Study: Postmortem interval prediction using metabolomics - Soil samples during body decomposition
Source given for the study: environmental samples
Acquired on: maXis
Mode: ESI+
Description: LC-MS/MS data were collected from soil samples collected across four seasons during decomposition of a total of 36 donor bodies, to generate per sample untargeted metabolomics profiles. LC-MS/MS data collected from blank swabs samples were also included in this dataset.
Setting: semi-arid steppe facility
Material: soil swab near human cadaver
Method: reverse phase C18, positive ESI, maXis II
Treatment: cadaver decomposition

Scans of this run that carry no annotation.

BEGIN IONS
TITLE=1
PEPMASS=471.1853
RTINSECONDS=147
99.0343 47
105.0279 57
134.0303 33
177.0553 35
180.0785 43
183.0571 41
189.0480 43
209.0838 45
219.0608 39
225.0613 35
225.0827 39
231.0428 44
233.0572 85
234.0904 100
242.9809 45
243.0851 81
245.0455 34
259.0883 54
261.0988 35
261.1187 38
263.0574 59
264.1168 37
273.1248 53
274.0772 45
275.0849 43
279.0433 35
281.1113 45
283.1587 89
310.1188 37
369.1545 33
384.7898 33
413.2742 44
423.1740 43
426.1601 34
451.1579 38
469.1640 70
END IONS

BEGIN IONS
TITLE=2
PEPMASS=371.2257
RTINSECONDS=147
105.0305 17
139.0751 22
169.0511 26
175.0308 20
194.1045 21
211.0671 13
213.1330 5
219.0167 14
231.0818 23
241.0414 19
263.0704 13
267.0640 27
268.0518 35
271.1408 15
283.1716 20
308.2342 27
325.0853 21
326.1300 40
327.2031 29
331.0142 12
335.0362 25
335.1667 32
337.1627 25
348.9700 13
353.1870 20
355.1881 24
369.0385 16
369.1826 41
369.2695 19
371.2210 100
END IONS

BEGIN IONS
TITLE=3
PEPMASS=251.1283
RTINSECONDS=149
117.1213 49
125.0981 93
136.0712 62
137.0578 81
148.0227 66
149.0588 73
162.0982 86
165.1278 55
177.2068 13
183.0335 45
186.1476 41
191.0609 68
193.0797 33
232.1068 53
233.0626 100
233.1015 67
234.1074 56
235.0956 39
235.1937 49
243.0993 76
247.0778 29
END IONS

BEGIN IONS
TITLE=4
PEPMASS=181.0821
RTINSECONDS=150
107.0831 12
117.0708 7
141.9562 8
159.9665 6
175.9926 7
181.0819 100
END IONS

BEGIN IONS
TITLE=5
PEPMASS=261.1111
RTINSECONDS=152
99.0500 6
153.0872 7
177.0069 6
177.1368 10
179.1011 7
185.0878 11
197.9931 9
203.0675 6
205.0933 5
215.0641 7
216.1664 9
224.9646 2
232.0887 5
233.0805 9
237.1059 5
239.1018 10
244.1537 10
244.1964 10
261.1151 100
END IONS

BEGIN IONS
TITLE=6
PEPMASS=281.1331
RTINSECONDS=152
97.1009 9
119.0928 17
123.1187 11
141.1614 11
142.9666 10
147.9203 4
153.1358 11
167.1452 11
171.0848 11
177.1624 17
191.0752 15
192.1427 7
194.1060 8
195.9957 6
197.0146 10
199.1676 6
204.0256 14
205.0558 11
207.1058 12
209.1142 8
209.1627 5
214.0995 14
222.0696 6
223.2019 3
227.0604 7
232.1155 8
243.0441 9
263.1106 12
263.1769 8
265.0826 10
265.1346 15
265.2583 11
267.0450 9
273.0976 13
281.1332 100
END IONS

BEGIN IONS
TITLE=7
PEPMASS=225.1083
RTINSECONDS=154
99.0456 14
122.0089 11
125.0994 9
189.0876 9
194.0974 9
197.1416 11
206.1351 15
207.1356 7
208.0617 10
225.1109 100
END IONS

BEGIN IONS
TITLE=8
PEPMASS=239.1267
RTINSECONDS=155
81.0732 12
83.0785 31
95.0510 33
105.0311 42
123.0469 10
125.0448 24
135.0453 24
135.1032 41
163.0779 100
164.0802 28
165.0443 17
165.0766 26
175.0556 25
179.0698 37
180.0587 24
181.0567 6
181.0880 33
191.1031 25
195.0134 40
203.0699 25
203.0942 25
205.1173 13
215.0524 12
220.0688 26
220.1390 12
221.1170 27
222.1883 37
223.0787 29
223.1338 35
END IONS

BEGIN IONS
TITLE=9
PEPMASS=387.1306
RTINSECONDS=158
107.0917 37
137.0975 45
151.1089 21
161.1320 32
173.0934 35
181.0837 33
183.1054 36
185.0735 21
191.1317 24
191.1458 21
195.0256 59
203.0455 23
209.1421 49
211.0155 20
211.0597 25
211.0866 33
212.9640 17
213.0498 57
214.0461 29
220.1124 36
231.0500 100
239.1721 33
249.0612 94
249.1762 19
264.1337 18
267.0466 23
275.0823 19
297.1024 26
305.0784 18
331.2152 19
343.1215 23
350.1021 27
368.2258 34
385.1605 27
385.1880 55
385.2293 32
END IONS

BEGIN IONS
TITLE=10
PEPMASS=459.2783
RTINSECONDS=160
89.0567 31
90.0536 17
133.0845 100
139.0774 14
143.0962 19
177.1178 68
178.1171 31
190.9998 12
210.0872 12
216.0294 9
221.0944 12
233.0726 18
238.9924 13
239.1422 10
246.1242 14
259.2216 12
265.1719 14
267.1339 13
267.1731 14
283.1685 27
295.1048 10
299.1171 14
303.1162 13
309.2039 20
317.0834 13
323.1397 12
327.1920 12
327.2200 9
334.0821 14
341.2083 14
354.2153 11
355.2343 12
415.1333 14
438.3526 11
441.2735 23
457.2451 16
END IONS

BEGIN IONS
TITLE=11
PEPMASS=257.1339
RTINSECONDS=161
93.0503 7
97.0508 17
105.0427 12
106.0367 19
139.0379 9
141.0966 12
151.1089 10
159.0683 7
169.1957 4
181.0908 14
181.1233 4
188.1064 15
214.9800 9
215.0289 11
220.0895 10
221.0662 13
223.1104 17
227.0710 12
233.0517 25
238.1220 10
239.1352 6
241.1089 11
241.1402 9
255.1545 17
257.1334 100
END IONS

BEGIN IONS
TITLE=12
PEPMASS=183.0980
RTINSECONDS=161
111.0681 2
121.0938 2
136.0700 3
137.0964 2
149.1090 2
153.9629 2
165.0856 3
166.1188 3
167.1109 2
183.0976 100
END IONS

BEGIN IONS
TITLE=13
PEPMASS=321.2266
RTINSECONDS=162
97.0985 16
107.0611 12
125.0937 39
126.0551 11
137.0572 12
143.1062 100
144.1096 15
145.0107 8
145.9599 7
156.0166 16
157.0561 12
161.1035 26
161.1200 25
162.1246 14
163.0682 19
164.0764 13
187.0576 12
191.0725 8
198.1435 17
223.1040 6
224.1062 10
239.1396 13
249.1196 17
261.1227 13
269.1368 15
283.2318 11
288.0908 11
299.0821 8
304.1945 11
305.1595 9
310.9847 8
316.1361 7
319.2177 9
321.2257 18
END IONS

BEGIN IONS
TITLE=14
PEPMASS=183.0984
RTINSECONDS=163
98.0657 10
125.0664 6
137.0912 5
159.9676 12
166.0869 6
167.1008 7
183.0991 100
END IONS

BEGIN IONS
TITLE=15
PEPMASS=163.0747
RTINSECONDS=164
105.0356 26
134.0113 2
144.9820 11
151.1470 13
163.0787 100
END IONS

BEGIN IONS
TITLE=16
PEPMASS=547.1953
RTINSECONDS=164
191.1348 2
205.0488 3
233.0593 11
233.0826 7
234.0816 2
250.0779 4
257.9684 3
258.0404 2
261.0637 2
261.0893 3
263.1260 3
281.1338 2
300.0924 4
301.0784 3
307.1522 4
309.1035 3
309.1651 3
321.1265 3
335.0589 2
336.8885 3
336.9627 3
337.1030 100
338.1043 19
338.1620 3
339.0976 5
339.1598 3
369.2162 3
387.1449 2
389.1510 3
401.1053 4
421.1281 3
431.2234 3
481.2721 2
527.3541 3
530.2117 2
545.1995 9
END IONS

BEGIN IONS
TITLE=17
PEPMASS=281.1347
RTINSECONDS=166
81.0749 81
97.0974 40
99.0451 69
101.0941 64
104.9841 65
107.0838 46
125.0914 67
126.0558 67
127.0369 87
147.1089 72
149.0629 48
153.1317 68
153.1544 38
155.0874 75
163.1098 78
165.0570 47
165.1005 52
184.1385 44
185.0607 75
197.1926 61
221.0842 66
225.1186 100
232.9850 52
237.1421 40
240.0881 36
246.1130 46
247.2300 91
253.0844 44
261.0867 53
262.1635 65
263.0917 39
265.1115 46
265.1440 87
265.2565 74
268.1435 45
279.1179 56
END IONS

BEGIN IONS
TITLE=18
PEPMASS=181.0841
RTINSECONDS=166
105.0308 50
113.9203 58
121.1006 96
135.0857 79
163.0886 57
163.1151 86
164.0675 100
175.9885 61
END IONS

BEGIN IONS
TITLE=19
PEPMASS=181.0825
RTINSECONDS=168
81.0617 16
113.9431 12
135.0817 13
138.0367 12
157.9356 13
157.9643 11
158.9722 16
159.9656 23
163.0780 5
163.1151 15
181.0820 100
END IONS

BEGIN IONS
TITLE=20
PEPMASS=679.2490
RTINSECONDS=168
151.0176 1
174.1221 1
219.0313 1
221.0761 1
243.0985 2
264.0974 1
314.3414 1
321.0929 1
335.1407 4
335.1782 2
337.1035 46
338.0504 1
338.1025 9
339.1210 2
339.1667 2
341.0146 1
341.1649 1
363.0768 1
363.1520 1
364.1418 2
364.9397 2
365.0143 3
365.1349 100
366.0873 2
366.1363 24
366.1986 1
367.0989 3
367.1554 7
367.2101 1
368.1436 1
369.2224 1
373.1976 1
387.0412 1
397.1690 1
425.2196 1
437.1248 1
END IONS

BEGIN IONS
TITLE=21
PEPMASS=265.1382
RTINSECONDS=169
105.0363 1
107.0480 1
121.1015 1
127.0759 1
129.0671 1
131.0859 2
159.0794 4
169.0763 1
170.0593 2
171.0707 3
172.1205 2
181.0824 2
185.0473 1
187.0702 8
188.0805 1
189.0972 1
199.0748 1
203.0773 3
204.0794 3
205.0774 1
221.0814 1
221.1064 2
221.1525 1
231.1020 5
231.1278 1
237.0669 1
237.1141 5
240.9689 1
247.1199 2
248.2497 1
249.0275 2
249.0555 4
249.1105 100
250.1117 1
254.0700 2
265.1387 16
END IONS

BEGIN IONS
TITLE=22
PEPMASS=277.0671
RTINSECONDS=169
91.0488 11
105.0697 34
132.9641 10
171.1013 20
185.0579 6
185.1127 17
188.0470 12
189.0550 18
210.0552 10
211.0735 7
215.0299 11
225.0813 7
237.0790 18
241.1202 10
243.0387 21
243.1448 20
243.1658 13
249.1200 14
259.1565 62
260.1530 15
271.1098 18
275.1365 11
277.0637 100
END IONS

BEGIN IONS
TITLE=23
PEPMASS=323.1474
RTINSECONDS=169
113.0603 17
126.1005 18
137.0570 12
139.1077 15
150.1398 5
167.0971 11
173.0766 20
183.0687 16
186.9696 7
189.1322 10
193.0873 14
214.0124 9
215.0352 25
222.1098 12
225.0575 9
225.1049 10
229.0852 21
233.1983 12
235.0856 11
249.1140 20
261.1359 15
263.2356 18
265.0384 9
273.0970 10
275.0880 11
280.9869 10
285.0550 14
301.0251 7
305.0796 11
305.1656 9
306.1461 26
313.1247 11
321.1300 41
323.1479 100
END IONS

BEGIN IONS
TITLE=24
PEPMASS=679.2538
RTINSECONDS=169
89.0984 2
163.0692 2
223.0826 1
239.0402 2
249.1093 4
271.0151 1
287.0554 2
293.1303 1
303.0811 1
307.1477 1
337.1028 50
337.2104 1
338.1119 12
339.1186 2
340.1419 1
346.9953 1
363.3151 2
365.0134 2
365.1343 100
366.0948 6
366.1364 19
367.1114 1
367.1459 5
367.1800 4
382.1828 1
393.1245 2
394.1938 1
407.2132 1
480.1080 1
495.1337 3
496.1811 1
498.1211 2
549.1278 1
572.7080 2
662.2873 1
677.1960 1
END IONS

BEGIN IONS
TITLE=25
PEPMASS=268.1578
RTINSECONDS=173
93.0681 4
95.0853 4
99.0414 4
107.0856 3
123.0820 4
127.0584 4
133.1015 4
135.0549 3
145.0557 3
153.0707 5
159.0835 11
169.1091 5
171.0802 4
172.0540 4
172.1024 4
174.0665 5
175.0701 5
181.0908 7
185.1202 3
187.0689 8
189.0872 7
191.1153 3
204.0777 6
206.0873 4
218.0674 4
218.0952 3
219.1013 4
221.1175 5
222.1054 3
231.1398 6
232.1054 5
232.1518 4
249.1103 100
250.0762 6
250.1114 16
251.0773 4
END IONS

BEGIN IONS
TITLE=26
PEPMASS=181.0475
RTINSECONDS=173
111.0692 19
121.0689 12
157.9828 6
159.9425 13
159.9686 9
171.0664 10
175.0282 10
181.0465 100
END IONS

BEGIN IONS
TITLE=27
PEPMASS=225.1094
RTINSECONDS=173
95.0916 7
99.0443 9
107.0922 4
109.1015 9
111.1277 2
123.0482 4
127.0378 4
127.0779 5
127.1137 8
137.1021 6
139.0708 3
151.0326 6
151.0934 5
163.1403 4
165.1202 8
167.1022 5
173.1354 10
189.1084 7
191.1417 10
197.1828 5
206.1107 5
207.1121 7
207.1420 3
207.1673 4
208.1288 9
209.0856 5
209.1510 11
225.1064 100
END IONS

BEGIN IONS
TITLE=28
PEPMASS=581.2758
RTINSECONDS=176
168.1404 1
177.0536 1
225.0827 1
231.1186 1
249.1841 1
253.1026 1
256.1100 1
265.0551 1
265.1359 2
267.0331 1
267.1558 100
268.1582 15
269.1432 2
337.0171 1
337.0542 1
337.1118 13
338.1057 3
339.1906 1
366.1254 2
387.0791 1
579.1915 1
END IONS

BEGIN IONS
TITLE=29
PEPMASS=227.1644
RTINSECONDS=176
95.0522 7
97.0569 7
99.0768 11
100.0534 7
109.0679 11
109.0988 28
110.1045 8
111.0814 7
119.0834 12
121.0581 6
121.1047 11
123.0804 11
127.0965 16
127.1142 60
128.1233 7
133.0959 6
135.0802 11
149.0427 8
151.1142 13
153.0796 8
167.0668 7
167.1289 7
167.1454 18
173.1394 7
181.0544 7
191.0711 9
191.0898 6
191.1385 17
196.0953 6
208.1864 7
209.0785 6
209.1523 76
210.1425 7
210.1566 11
225.1980 6
227.1611 100
END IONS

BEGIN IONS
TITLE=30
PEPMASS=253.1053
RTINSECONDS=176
101.0578 10
105.0323 3
123.0805 11
136.0754 18
141.0922 12
149.0614 28
181.8140 5
189.1318 16
191.1065 10
193.1188 19
207.1294 13
209.1050 26
217.0685 17
220.0320 12
235.1088 12
235.1782 28
236.1482 17
251.0033 11
251.2274 11
253.1068 100
END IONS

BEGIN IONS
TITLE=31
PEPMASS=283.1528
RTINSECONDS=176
81.0701 46
85.0984 39
97.0525 43
97.0862 34
105.0089 50
105.0312 41
121.0997 51
123.0571 49
125.0959 57
132.1020 41
135.1131 32
141.0812 64
153.0922 35
153.1336 38
161.0775 32
163.0711 37
168.0994 30
177.1322 34
181.0576 35
185.1005 36
185.1517 40
198.0741 32
199.1488 34
202.1129 37
204.9887 58
207.1624 47
209.0655 37
213.0216 30
213.1594 41
221.2251 38
223.1319 43
225.0795 34
247.2485 33
249.1730 41
265.2546 100
266.2481 40
END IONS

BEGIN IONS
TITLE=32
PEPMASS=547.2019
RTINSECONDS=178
177.0594 2
191.0580 2
205.0896 2
207.0955 2
227.1008 2
228.0592 2
231.0692 2
233.0805 7
233.1065 2
235.0683 3
235.1363 3
249.1127 3
251.1218 3
261.1172 3
263.0980 2
267.1586 5
285.0852 10
285.1285 100
286.1335 19
287.0922 3
287.1384 3
301.0270 2
301.0659 3
301.1033 6
302.1581 2
305.1245 3
307.0512 2
309.1339 3
319.1079 7
337.0251 3
337.1057 44
338.0652 3
338.1166 12
401.1422 2
545.1003 3
545.2488 10
END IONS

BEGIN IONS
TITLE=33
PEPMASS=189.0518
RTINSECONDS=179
93.0637 13
145.1049 13
171.0862 10
172.1076 15
183.0088 20
189.0496 100
END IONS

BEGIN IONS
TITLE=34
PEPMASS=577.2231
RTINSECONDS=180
157.0519 1
216.9991 1
234.0847 1
247.0950 1
261.0353 1
261.0547 1
261.0744 1
261.1124 2
262.0983 1
263.1233 1
264.1220 1
265.1447 2
267.1582 2
269.1094 1
291.1071 1
295.1566 1
297.1503 1
307.1000 1
307.1613 1
337.1046 7
338.1087 2
365.0776 2
365.1379 10
366.1315 1
367.1314 1
367.1619 1
394.9861 1
442.1659 1
443.1331 1
445.1761 1
446.1918 1
479.0712 1
574.2043 1
574.7277 1
575.1871 2
577.2241 100
END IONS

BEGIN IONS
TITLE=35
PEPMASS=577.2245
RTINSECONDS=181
158.0847 2
184.1531 2
185.0235 2
215.1052 3
233.0788 4
257.0062 1
261.1016 2
263.1157 3
264.0877 2
265.1182 3
265.1477 5
267.1538 2
285.1390 2
291.1072 3
307.1382 7
309.1182 3
323.1424 2
327.0594 2
335.0108 1
337.1005 25
337.1611 2
338.0959 8
339.1096 3
351.1690 3
365.0677 3
365.1347 21
366.1322 8
379.0341 2
386.1460 1
388.2111 2
389.7713 2
427.1699 2
505.2042 2
574.6849 1
575.2113 3
577.2209 100
END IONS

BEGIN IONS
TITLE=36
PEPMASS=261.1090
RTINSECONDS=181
135.0845 4
179.1064 5
193.0650 3
198.9988 2
199.0912 5
200.0961 3
202.1089 6
204.1358 4
207.1326 3
216.9084 4
218.1540 3
219.0276 5
221.1116 3
227.1332 10
228.2755 1
242.1397 2
244.0963 4
245.1384 6
261.1081 100
END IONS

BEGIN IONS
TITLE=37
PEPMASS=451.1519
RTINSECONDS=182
147.1135 20
161.0741 22
174.1107 16
185.0885 16
185.1446 19
190.0806 19
211.0948 13
213.0795 31
233.0852 30
243.1383 15
247.0900 21
261.0423 14
264.1349 13
265.1354 15
265.1678 14
275.0798 18
277.1400 19
281.1261 14
286.1585 14
287.0786 18
291.1096 15
305.1363 16
307.1250 17
323.1211 13
351.1667 13
357.1628 18
381.1653 16
389.3416 19
402.1808 14
407.0953 16
432.2732 15
435.2008 18
449.1050 13
449.2300 30
449.2758 14
451.1480 100
END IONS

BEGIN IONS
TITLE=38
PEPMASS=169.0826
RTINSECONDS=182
107.0831 13
126.9935 11
133.0988 26
141.0366 12
151.0663 16
151.0992 14
151.1157 10
169.0793 100
END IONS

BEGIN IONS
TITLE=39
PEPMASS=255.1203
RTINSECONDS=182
99.0489 76
140.1055 71
161.1009 52
181.0509 61
190.0877 35
193.1628 56
203.0444 79
208.1165 31
209.1144 43
210.1129 50
210.9617 39
219.2119 96
220.0019 56
221.1477 63
236.1482 77
237.0312 48
237.1039 74
239.1014 42
239.1317 68
241.0795 25
247.0740 56
251.1004 63
253.1839 100
END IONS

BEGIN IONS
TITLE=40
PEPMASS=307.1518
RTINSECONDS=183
138.0551 3
141.0197 2
149.0583 2
149.1010 1
166.0660 2
173.0808 2
214.9995 3
219.0881 2
231.0414 2
231.1535 1
232.1476 2
237.0735 2
253.0571 2
265.1492 2
286.0826 1
289.1332 5
289.1847 3
291.1354 2
303.1739 3
305.1326 5
305.1758 1
305.2554 5
307.1511 100
END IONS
